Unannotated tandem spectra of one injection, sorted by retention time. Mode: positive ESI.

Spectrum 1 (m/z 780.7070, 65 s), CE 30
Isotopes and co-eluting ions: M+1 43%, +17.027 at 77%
x <- c(57.070, 81.069, 85.101, 92.011, 95.085, 184.073, 244.918, 269.936, 482.788, 502.788, 535.473)
rel_int <- c(35, 34, 26, 100, 37, 53, 27, 28, 30, 29, 34)

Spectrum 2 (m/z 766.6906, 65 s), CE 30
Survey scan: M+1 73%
x <- c(57.070, 58.945, 64.898, 68.004, 71.085, 92.007, 92.013, 95.086, 145.150, 149.132, 184.074, 477.489, 495.436)
rel_int <- c(61, 45, 46, 42, 80, 94, 100, 74, 51, 58, 73, 74, 63)

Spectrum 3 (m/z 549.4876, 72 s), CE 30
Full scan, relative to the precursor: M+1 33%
x <- c(92.008, 92.013, 381.960, 549.480)
rel_int <- c(70, 100, 54, 83)

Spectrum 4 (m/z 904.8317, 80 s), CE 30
x <- c(64.896, 88.112, 92.012, 102.127, 271.160, 542.335, 546.361)
rel_int <- c(47, 62, 100, 69, 58, 70, 64)

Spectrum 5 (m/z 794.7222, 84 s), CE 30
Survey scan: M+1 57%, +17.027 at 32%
x <- c(57.070, 69.070, 71.085, 81.070, 83.085, 92.012, 95.085, 97.100, 109.100, 121.101, 123.117, 150.826, 156.934, 184.073, 192.038, 498.566, 549.492, 637.305)
rel_int <- c(77, 86, 67, 57, 100, 40, 85, 51, 59, 58, 46, 43, 43, 77, 51, 58, 57, 52)

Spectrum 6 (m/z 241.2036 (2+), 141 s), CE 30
x <- c(57.070, 58.065, 81.070, 84.081, 92.010, 95.085, 102.128, 123.116, 124.120, 140.143, 241.203, 342.263, 343.265)
rel_int <- c(3, 100, 15, 5, 2, 3, 5, 30, 3, 11, 25, 66, 10)

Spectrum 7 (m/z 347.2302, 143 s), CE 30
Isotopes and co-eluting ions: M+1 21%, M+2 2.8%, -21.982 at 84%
x <- c(80.948, 107.086, 220.837, 335.172, 347.231)
rel_int <- c(4, 2, 2, 2, 100)

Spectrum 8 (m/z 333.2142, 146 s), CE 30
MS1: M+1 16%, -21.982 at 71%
x <- c(80.948, 333.214)
rel_int <- c(4, 100)

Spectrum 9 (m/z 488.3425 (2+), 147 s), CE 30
x <- c(73.028, 79.705, 80.948, 82.052, 87.044, 89.059, 90.977, 93.656, 103.038, 103.075, 126.321, 131.069, 132.064, 133.086, 147.101, 158.963, 177.113, 191.127, 216.922, 226.951, 300.281, 348.188, 427.483, 517.609, 635.396, 914.440)
rel_int <- c(8, 5, 12, 5, 16, 100, 10, 5, 5, 39, 5, 6, 5, 55, 28, 6, 8, 6, 9, 7, 7, 6, 6, 6, 7, 6)

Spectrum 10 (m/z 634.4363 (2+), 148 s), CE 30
x <- c(89.059, 91.092, 101.060, 103.075, 120.927, 133.086, 145.086, 147.101, 158.964, 167.644, 173.733, 177.112, 226.952, 243.453, 621.713, 696.775, 958.987)
rel_int <- c(100, 9, 14, 29, 10, 78, 14, 27, 12, 12, 13, 18, 28, 10, 12, 13, 11)

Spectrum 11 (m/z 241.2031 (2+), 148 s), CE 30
x <- c(58.065, 59.068, 67.054, 81.070, 84.081, 95.085, 102.128, 123.116, 140.143, 241.203, 342.263, 343.266)
rel_int <- c(100, 2, 2, 16, 8, 3, 3, 30, 9, 32, 63, 11)

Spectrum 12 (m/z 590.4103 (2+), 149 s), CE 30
x <- c(85.214, 87.044, 89.059, 101.059, 103.075, 103.829, 108.184, 113.362, 133.086, 147.101, 191.127, 304.812, 527.958)
rel_int <- c(8, 27, 100, 16, 40, 7, 8, 8, 72, 43, 11, 8, 11)

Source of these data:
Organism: Mus musculus
Acquired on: Thermo Q Exactive Orbitrap
Preparation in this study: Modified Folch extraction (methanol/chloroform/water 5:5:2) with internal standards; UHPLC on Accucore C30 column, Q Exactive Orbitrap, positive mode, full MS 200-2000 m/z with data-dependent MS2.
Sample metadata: material: differentiated adipocytes (cultured cells); genotype: wild type; time: 96 h; dose: 100 uM; strain: 3T3-L1; treatment: even-chain fatty acid mix (FA 16:0, FA 16:1(9Z))
Dataset: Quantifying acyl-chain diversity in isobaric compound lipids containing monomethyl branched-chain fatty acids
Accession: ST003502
